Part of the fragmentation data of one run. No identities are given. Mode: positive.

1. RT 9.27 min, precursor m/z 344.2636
```text
    83.0798;12
    95.0840;11
    103.0430;11
    119.0845;13
    210.8896;11
    240.2653;13
    261.0237;12
    311.7617;11
    342.2697;29
    344.2638;100
```

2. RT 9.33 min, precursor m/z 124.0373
```text
    96.2163;42
    103.5269;94
    120.5233;100
```

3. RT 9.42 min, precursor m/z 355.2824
```text
    99.1156;11
    109.1023;11
    117.0733;12
    121.0858;12
    271.0196;13
    274.0540;12
    295.2286;13
    313.9725;16
    331.2978;21
    355.2782;100
```

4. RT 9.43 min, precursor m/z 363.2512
```text
    80.9483;8
    164.0768;6
    190.1363;6
    232.0768;7
    253.0011;9
    311.2761;12
    325.1562;7
    334.1817;8
    360.9145;7
    363.2509;100
```

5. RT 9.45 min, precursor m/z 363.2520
```text
    133.0653;9
    201.1634;10
    221.1241;10
    230.0288;10
    273.1439;8
    357.8222;10
    361.1546;9
    361.1803;9
    361.2439;8
    363.2509;100
```

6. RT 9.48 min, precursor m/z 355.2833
```text
    181.1691;7
    268.9195;6
    288.8602;6
    307.6813;7
    323.6557;7
    331.2986;10
    332.3138;10
    352.0396;6
    353.2883;7
    355.2842;100
```

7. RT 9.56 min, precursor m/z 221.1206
```text
    79.0521;7
    124.0138;7
    148.0446;7
    149.0100;8
    167.0259;22
    168.0121;8
    184.0986;7
    196.9964;9
    200.1066;13
    221.1182;100
```

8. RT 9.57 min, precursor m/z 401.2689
```text
    147.1147;2
    169.1010;3
    311.2337;4
    337.2054;9
    338.2095;8
    349.2239;4
    398.7649;7
    399.3052;14
    399.7630;4
    401.2670;100
```

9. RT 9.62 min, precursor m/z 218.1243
```text
    83.0892;14
    97.0652;15
    131.0091;23
    133.0961;15
    149.0131;100
    156.0082;13
    167.0214;42
    186.9991;14
    197.1158;13
    206.1228;98
```

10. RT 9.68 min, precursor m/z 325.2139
```text
    103.9786;6
    150.0977;6
    171.0902;9
    254.1283;6
    258.0376;9
    264.2497;6
    266.2586;7
    303.2631;7
    304.1512;7
    325.2145;100
```

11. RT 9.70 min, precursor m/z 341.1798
```text
    93.0689;12
    128.9874;8
    167.0382;9
    177.0489;8
    185.0392;8
    201.1616;8
    211.0670;8
    298.6969;9
    303.2224;20
    341.1814;100
```

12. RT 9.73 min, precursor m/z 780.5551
```text
    86.0973;8
    124.9991;8
    146.9819;14
    184.0744;100
    385.2764;10
    575.5139;12
    597.4853;16
    721.4750;13
    777.5646;9
    780.5486;65
```

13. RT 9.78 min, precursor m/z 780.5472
```text
    125.0055;6
    146.9821;20
    184.0737;100
    385.2776;9
    576.5070;5
    597.4830;13
    635.5542;6
    721.4788;8
    722.4786;6
    780.5488;60
```

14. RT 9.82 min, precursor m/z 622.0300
```text
    184.0732;10
    243.9482;6
    254.9271;8
    264.2706;6
    286.9352;7
    477.9858;9
    540.0123;8
    593.2311;6
    619.3883;10
    622.0297;100
```

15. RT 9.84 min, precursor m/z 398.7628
```text
    124.9970;11
    127.1111;7
    180.9598;12
    266.0729;7
    319.1974;41
    337.2060;100
    338.2076;24
    344.2649;8
    356.2162;9
    396.4118;10
```

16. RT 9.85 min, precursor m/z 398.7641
```text
    203.0263;7
    263.2474;10
    319.1965;13
    332.2181;8
    337.2068;100
    338.2083;10
    339.2260;8
    355.2145;11
    382.8373;8
    398.7659;42
```

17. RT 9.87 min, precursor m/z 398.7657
```text
    184.0758;12
    198.9661;8
    219.1198;9
    319.1885;13
    331.2180;24
    337.1604;12
    337.2063;100
    338.2082;11
    355.2151;30
    398.7707;35
```

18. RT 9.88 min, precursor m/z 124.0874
```text
    81.0744;10
    88.0240;18
    120.9750;13
    124.0893;100
```

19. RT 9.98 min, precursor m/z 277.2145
```text
    151.0649;35
    166.0831;37
    194.8899;32
    203.8988;35
    229.9929;32
    231.9441;43
    233.9365;56
    256.1519;50
    265.0799;31
    277.2183;100
```

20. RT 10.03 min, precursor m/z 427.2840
```text
    85.0303;7
    113.0598;5
    127.0579;5
    161.0068;5
    202.0179;5
    249.1992;4
    367.1960;29
    368.2065;5
    387.1575;5
    427.2810;100
```

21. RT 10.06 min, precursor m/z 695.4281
```text
    184.0730;3
    367.1947;100
    368.1528;4
    368.1979;19
    385.2067;4
    641.3340;3
```

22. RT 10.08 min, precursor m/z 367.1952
```text
    93.0727;5
    131.0901;6
    159.1163;5
    189.0420;5
    221.2298;8
    329.2517;16
    331.2197;5
    350.2606;8
    365.1350;6
    367.1978;100
```

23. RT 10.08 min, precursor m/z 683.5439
```text
    331.2105;3
    351.2312;21
    353.2668;100
    354.2672;22
    355.2703;4
```

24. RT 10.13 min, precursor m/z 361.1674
```text
    142.9826;15
    181.0323;15
    183.0352;15
    203.0193;16
    223.0338;15
    225.0468;18
    229.0347;17
    263.0528;15
    265.0779;22
    361.1668;100
```

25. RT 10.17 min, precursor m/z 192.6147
```text
    79.0537;18
    125.0869;13
    130.0460;20
    150.0646;15
    155.9793;14
    157.0637;15
    164.0780;27
    181.1074;100
    190.1109;44
    190.8499;12
```

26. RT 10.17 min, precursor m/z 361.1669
```text
    149.0074;14
    155.0012;24
    169.0193;30
    197.0161;13
    203.0258;16
    211.0246;16
    229.0389;48
    241.0372;14
    359.1732;16
    361.1674;100
```

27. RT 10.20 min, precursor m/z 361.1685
```text
    157.0175;30
    167.0423;21
    174.9893;24
    189.0049;21
    197.0148;24
    211.0258;22
    223.0271;39
    237.0447;18
    337.2037;100
    361.1679;56
```

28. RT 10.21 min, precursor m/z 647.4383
```text
    216.8852;9
    263.0805;12
    282.2635;9
    343.1941;100
    344.1991;18
    361.2046;63
    371.2689;36
    380.2715;15
    511.3950;13
    647.4350;17
```

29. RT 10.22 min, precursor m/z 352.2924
```text
    125.0000;15
    184.0754;100
    185.0835;9
    239.2339;6
    264.2685;44
    265.2698;17
    331.2361;6
    331.2992;11
    343.2964;15
    349.3198;6
```

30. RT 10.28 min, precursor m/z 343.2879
```text
    85.1013;7
    184.0748;100
    185.0806;9
    213.0372;7
    264.2708;59
    265.2751;11
    285.1980;7
    337.2147;14
    341.1550;10
    343.2889;12
```

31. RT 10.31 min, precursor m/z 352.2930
```text
    125.0036;13
    162.9630;3
    184.0732;100
    185.0784;3
    256.2686;4
    264.2685;52
    265.2801;9
    331.3053;5
    343.2851;22
    343.7880;8
```

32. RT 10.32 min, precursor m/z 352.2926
```text
    125.0017;6
    184.0743;100
    186.0804;5
    239.2393;6
    256.2656;10
    264.2704;62
    265.2715;26
    315.7571;5
    331.3034;7
    343.2859;30
```

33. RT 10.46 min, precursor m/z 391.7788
```text
    198.9676;20
    252.1517;11
    258.0362;14
    337.1658;14
    371.2660;100
    371.7696;21
    380.2688;54
    380.7699;29
    381.2699;12
    389.7636;12
```

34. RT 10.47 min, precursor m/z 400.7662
```text
    184.0739;100
    337.2036;44
    339.2217;22
    371.2466;32
    380.2544;31
    389.2590;51
    389.7600;27
    390.2634;25
    391.2565;22
    398.7658;24
```

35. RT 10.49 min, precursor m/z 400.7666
```text
    184.0750;100
    185.0790;12
    337.2060;57
    371.2065;15
    380.2532;37
    389.2541;67
    390.2591;31
    398.7668;27
    399.2163;12
    399.2606;18
```

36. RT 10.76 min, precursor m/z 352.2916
```text
    121.1069;21
    184.0761;100
    221.2204;10
    264.2680;98
    265.2802;10
    291.2265;10
    313.2925;12
    331.3081;38
    343.2962;33
    343.7810;18
```

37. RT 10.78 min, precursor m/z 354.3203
```text
    95.0156;13
    184.0741;100
    256.2708;14
    264.2690;48
    265.2652;9
    331.2992;18
    343.2929;47
    343.7910;25
    352.2134;8
    354.3153;17
```

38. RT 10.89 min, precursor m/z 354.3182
```text
    125.0019;12
    184.0751;100
    208.1993;8
    264.2704;23
    265.2729;9
    313.3003;9
    331.3029;16
    336.1954;9
    343.2871;13
    354.3181;37
```

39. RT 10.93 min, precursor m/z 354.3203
```text
    131.0928;11
    147.0836;9
    177.1772;10
    184.0726;100
    264.2668;30
    265.2729;18
    331.3026;39
    332.3036;15
    343.2887;18
    354.3212;36
```

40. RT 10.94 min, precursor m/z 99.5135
```text
    88.0054;28
    97.0110;100
    98.0094;71
```

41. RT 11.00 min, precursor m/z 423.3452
```text
    97.1014;9
    111.1156;10
    125.0052;7
    282.2382;7
    365.2361;8
    371.3583;6
    381.2411;7
    421.3511;6
    421.7810;7
    423.3436;100
```

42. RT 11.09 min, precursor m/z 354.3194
```text
    99.0602;21
    117.0746;16
    131.0897;27
    162.0497;15
    183.2120;25
    184.0742;100
    264.2672;78
    313.2928;26
    331.3073;20
    354.3197;41
```

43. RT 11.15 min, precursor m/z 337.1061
```text
    80.9486;10
    85.1032;11
    95.0870;10
    166.8789;8
    184.9003;16
    231.0073;11
    247.1494;11
    306.9053;8
    335.2202;20
    337.1060;100
```

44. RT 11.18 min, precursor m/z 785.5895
```text
    125.0010;3
    184.0746;100
    185.0784;8
    781.5605;5
    782.5640;13
    783.5682;5
    785.5913;11
```

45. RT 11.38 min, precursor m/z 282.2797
```text
    81.0715;9
    95.0913;12
    116.9753;12
    159.1606;8
    207.2096;9
    238.8772;9
    251.0885;8
    254.8919;8
    260.8974;8
    282.2805;100
```

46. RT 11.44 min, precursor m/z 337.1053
```text
    195.0395;12
    196.8660;16
    224.0331;20
    226.8925;12
    270.9793;9
    277.1478;21
    291.2021;11
    300.2419;16
    302.6754;10
    337.1067;100
```

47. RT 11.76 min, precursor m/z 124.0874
```text
    102.9470;6
    115.9653;5
    124.0858;100
```

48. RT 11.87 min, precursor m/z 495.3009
```text
    184.0748;7
    200.2317;4
    235.9441;3
    257.0633;3
    285.8065;4
    393.9477;3
    492.4154;3
    492.4408;4
    493.1999;6
    495.3017;100
```

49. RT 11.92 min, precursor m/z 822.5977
```text
    86.0964;4
    125.0017;3
    184.0741;100
    185.0773;13
    645.4890;4
    822.5981;19
```

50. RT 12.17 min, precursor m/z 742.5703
```text
    125.0010;7
    184.0746;100
    185.0763;7
    601.5189;6
    602.5254;4
    742.5708;18
```

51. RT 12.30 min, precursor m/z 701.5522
```text
    125.0008;4
    184.0741;100
    185.0777;5
    337.2752;18
    338.2788;4
    339.2871;4
    364.2605;5
    559.5096;4
    698.4482;3
    701.5607;20
```

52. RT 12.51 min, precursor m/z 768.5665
```text
    101.0705;4
    124.9999;4
    184.0737;100
    185.0757;8
    625.5125;3
    627.5326;18
    628.5367;5
    629.5453;4
    766.5596;9
    768.5569;13
```

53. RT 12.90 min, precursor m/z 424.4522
```text
    171.0861;3
    181.0534;2
    200.2096;3
    226.9535;3
    228.2376;4
    242.2618;3
    256.0977;3
    282.2666;3
    422.2081;3
    424.4533;100
```

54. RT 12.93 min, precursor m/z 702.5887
```text
    184.0743;70
    256.2652;21
    266.2856;15
    284.2962;35
    302.3089;11
    522.5250;53
    523.5274;22
    540.5344;100
    541.5397;38
    702.5843;8
```

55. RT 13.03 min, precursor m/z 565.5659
```text
    252.2681;15
    264.2712;74
    282.2788;90
    283.2843;21
    309.3269;18
    310.3115;100
    311.3157;18
    548.5443;44
    549.5436;21
    565.5652;80
```

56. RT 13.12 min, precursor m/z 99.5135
```text
    88.0099;20
    97.0102;100
    98.0068;16
```

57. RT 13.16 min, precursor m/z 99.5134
```text
    88.0038;36
    88.5077;14
    97.0104;100
    99.5124;27
```

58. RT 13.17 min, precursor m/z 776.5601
```text
    146.9820;23
    184.0746;100
    385.2759;88
    386.2779;20
    392.2935;26
    575.5001;15
    597.4806;15
    635.5392;18
    721.4766;14
    776.5566;82
```

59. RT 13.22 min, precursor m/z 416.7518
```text
    104.1078;51
    174.9895;100
    184.0718;68
    211.0335;67
    239.9920;51
    285.1734;65
    306.9677;53
    329.1617;73
    332.6619;52
    395.2392;94
```

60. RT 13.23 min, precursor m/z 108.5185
```text
    88.0060;52
    98.0150;100
    98.9489;25
    99.0172;45
    106.0166;36
```

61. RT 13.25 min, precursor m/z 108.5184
```text
    85.9984;13
    88.0052;19
    96.0258;9
    97.0106;21
    97.9520;10
    98.0142;100
    98.1350;10
    106.0166;30
    107.0175;20
```

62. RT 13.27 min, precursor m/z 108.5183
```text
    87.0030;27
    87.0249;8
    88.0028;65
    89.0033;12
    96.0045;21
    97.0106;38
    98.0135;100
    100.0147;21
    106.0156;38
```

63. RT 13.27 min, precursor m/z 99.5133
```text
    79.9959;6
    88.0048;22
    89.0034;8
    94.9831;8
    97.0103;100
    98.0024;6
```

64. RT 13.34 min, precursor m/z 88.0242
```text
    85.0100;56
    86.5065;100
```

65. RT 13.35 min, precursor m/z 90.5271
```text
    79.0173;25
    83.9971;17
    87.0059;100
    88.0071;71
    88.0250;69
    89.0026;11
```

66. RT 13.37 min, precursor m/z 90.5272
```text
    78.0011;9
    79.0218;29
    86.9782;8
    87.0055;100
    87.0898;6
    88.0239;51
    88.9888;4
```

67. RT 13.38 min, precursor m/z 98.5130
```text
    79.0217;16
    87.0046;100
    88.0067;7
    88.0238;7
    90.9478;9
    95.0060;9
    96.0102;93
    97.0106;78
```

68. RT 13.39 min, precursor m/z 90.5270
```text
    78.0014;6
    79.0184;28
    87.0048;100
    88.0044;7
    88.0243;44
```

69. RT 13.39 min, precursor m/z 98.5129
```text
    87.0052;58
    88.0065;10
    88.0274;8
    90.9463;3
    95.0104;10
    96.0109;100
    97.0103;13
```

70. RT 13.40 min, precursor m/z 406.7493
```text
    163.0165;13
    184.0777;10
    329.1822;8
    331.2229;10
    335.1221;12
    335.1673;100
    336.1670;12
    337.2147;8
    351.1598;13
    398.7586;8
```

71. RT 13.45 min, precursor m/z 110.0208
```text
    78.0004;6
    86.0090;4
    87.0053;100
    96.0104;64
    97.0113;4
    98.0154;19
    99.0143;29
    99.9494;6
    105.0160;7
    110.0209;8
```

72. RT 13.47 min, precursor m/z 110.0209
```text
    78.0000;12
    86.0073;7
    87.0048;100
    96.0102;91
    97.0113;6
    98.0139;15
    99.0136;26
    105.0158;8
    106.0155;6
    110.0224;7
```

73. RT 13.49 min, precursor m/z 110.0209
```text
    77.9991;6
    86.0086;4
    87.0052;100
    95.0127;5
    96.0100;59
    98.0145;10
    99.0141;35
    105.0156;10
    110.0203;7
```

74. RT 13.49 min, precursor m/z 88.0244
```text
    77.9976;26
    85.0079;22
    86.0067;100
```

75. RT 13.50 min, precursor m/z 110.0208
```text
    77.9996;7
    86.0072;6
    87.0052;99
    96.0102;100
    97.0107;5
    98.0143;17
    99.0140;52
    105.0158;13
    106.0167;3
    110.0215;10
```

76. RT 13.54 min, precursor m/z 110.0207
```text
    77.9996;11
    86.0084;8
    87.0053;100
    96.0099;66
    97.0115;4
    98.0153;16
    99.0138;30
    105.0153;6
    107.0186;4
    110.0225;7
```

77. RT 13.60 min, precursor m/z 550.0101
```text
    133.9734;27
    321.9323;10
    470.9893;9
    519.0175;10
    525.9936;15
    526.5192;16
    526.9969;100
    527.4963;40
    527.9894;17
    538.5002;31
```

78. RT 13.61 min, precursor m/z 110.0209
```text
    77.9985;4
    86.0081;4
    87.0051;100
    96.0108;82
    97.0114;9
    98.0152;19
    99.0140;27
    100.0158;4
    105.0145;10
    106.0173;6
```

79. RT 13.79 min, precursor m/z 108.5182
```text
    77.9988;11
    81.9383;5
    86.0075;16
    86.0802;4
    87.0062;100
    87.0710;5
    95.0121;10
    96.0110;74
    99.0135;11
    105.0061;8
```

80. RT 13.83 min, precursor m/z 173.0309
```text
    128.0341;8
    131.9313;31
    132.0016;25
    132.9619;8
    146.9974;11
    148.9765;54
    149.9371;9
    150.0137;100
    150.9718;7
    167.9499;8
```

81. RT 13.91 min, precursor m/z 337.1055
```text
    100.0907;14
    109.1053;19
    133.9757;13
    150.0298;14
    180.9667;14
    203.9424;13
    207.0132;17
    269.8249;13
    288.9057;15
    337.1053;100
```

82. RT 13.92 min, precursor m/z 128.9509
```text
    88.0444;14
    97.0109;20
    101.0573;13
    108.0130;21
    110.9623;14
    111.9662;14
    114.9679;34
    116.9661;14
    119.0153;17
    128.9502;100
```

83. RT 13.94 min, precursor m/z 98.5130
```text
    78.0036;16
    86.0088;8
    87.0055;100
    90.9483;9
    95.9896;9
    96.0098;75
```

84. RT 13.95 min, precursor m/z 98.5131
```text
    87.0048;100
    90.9497;6
    95.0106;21
    96.0108;100
    96.0706;4
```

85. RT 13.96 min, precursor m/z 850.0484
```text
    137.0640;6
    319.9395;8
    481.0778;6
    584.0140;5
    675.9967;10
    740.8669;5
    807.9165;7
    807.9997;100
    809.0047;14
    850.0475;29
```

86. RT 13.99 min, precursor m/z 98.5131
```text
    77.9951;8
    86.0081;8
    87.0051;69
    87.0562;6
    87.0825;10
    87.1006;8
    88.0228;5
    90.9481;33
    95.9728;7
    96.0098;100
```

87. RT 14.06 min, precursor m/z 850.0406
```text
    563.9802;9
    635.9779;9
    675.9830;22
    695.9847;8
    700.4510;9
    776.7719;10
    808.0038;100
    809.0054;23
    810.0007;9
    850.0493;57
```

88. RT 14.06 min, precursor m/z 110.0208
```text
    78.0010;6
    86.0087;9
    87.0049;100
    95.0130;5
    96.0109;69
    98.0170;6
    99.0142;35
    105.0169;6
    108.0177;8
    110.0201;8
```

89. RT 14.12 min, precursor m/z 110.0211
```text
    87.0048;100
    96.0097;65
    98.0163;4
    99.0126;13
    99.9434;4
    108.0201;3
    110.0195;10
```

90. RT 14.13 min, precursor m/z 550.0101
```text
    115.9606;18
    133.9692;19
    321.9291;20
    348.8839;13
    460.9797;13
    526.9925;100
    527.9944;17
    528.9861;16
    538.5064;35
    539.8533;11
```

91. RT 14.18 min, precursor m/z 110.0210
```text
    77.9980;7
    87.0054;100
    90.9483;6
    95.0153;6
    96.0105;91
    98.0152;24
    99.0160;25
    99.9547;9
    105.0163;19
    108.0185;8
```

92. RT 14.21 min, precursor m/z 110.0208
```text
    77.9986;7
    86.0079;26
    87.0051;100
    87.0955;6
    96.0111;44
    97.0077;8
    98.0184;8
    99.0140;17
    104.0173;6
    105.0168;20
```

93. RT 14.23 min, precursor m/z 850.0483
```text
    161.9136;7
    185.9640;8
    212.9185;8
    225.0451;9
    450.8921;8
    543.8430;8
    675.9842;25
    808.0026;100
    808.9886;27
    850.0504;34
```

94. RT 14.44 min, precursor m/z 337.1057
```text
    167.0268;8
    205.0508;14
    223.9456;10
    232.9393;8
    241.8583;11
    256.2350;12
    323.8564;11
    325.6716;9
    335.1644;24
    337.1029;100
```

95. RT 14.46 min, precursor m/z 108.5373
```text
    77.9994;58
    82.9970;54
    96.0102;100
    99.0115;76
```

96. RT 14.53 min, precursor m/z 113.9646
```text
    90.9483;22
    100.0152;33
    108.9528;18
    113.9633;100
```

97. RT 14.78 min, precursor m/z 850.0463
```text
    245.9415;5
    328.0221;5
    357.9500;7
    389.9934;7
    431.9387;5
    655.9927;5
    807.8641;6
    808.0032;100
    809.0112;20
    850.0452;32
```

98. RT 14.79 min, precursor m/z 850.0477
```text
    181.0102;5
    245.9357;7
    536.1168;6
    675.9838;6
    676.9915;8
    695.9746;6
    748.0554;6
    808.0056;100
    808.9887;18
    850.0488;39
```

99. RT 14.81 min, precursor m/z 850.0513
```text
    183.9573;7
    236.9622;7
    328.9676;6
    379.9830;7
    617.3419;6
    675.9952;15
    750.3737;6
    808.0007;100
    809.0052;15
    850.0458;43
```

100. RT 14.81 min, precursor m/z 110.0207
```text
    87.0043;27
    96.0108;100
    97.0294;28
    102.9536;28
    110.0178;25
```

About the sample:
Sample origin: Mus musculus
MS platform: maXis
Material: placenta
Treatment: saline control
Project: CalTech murine model autism study
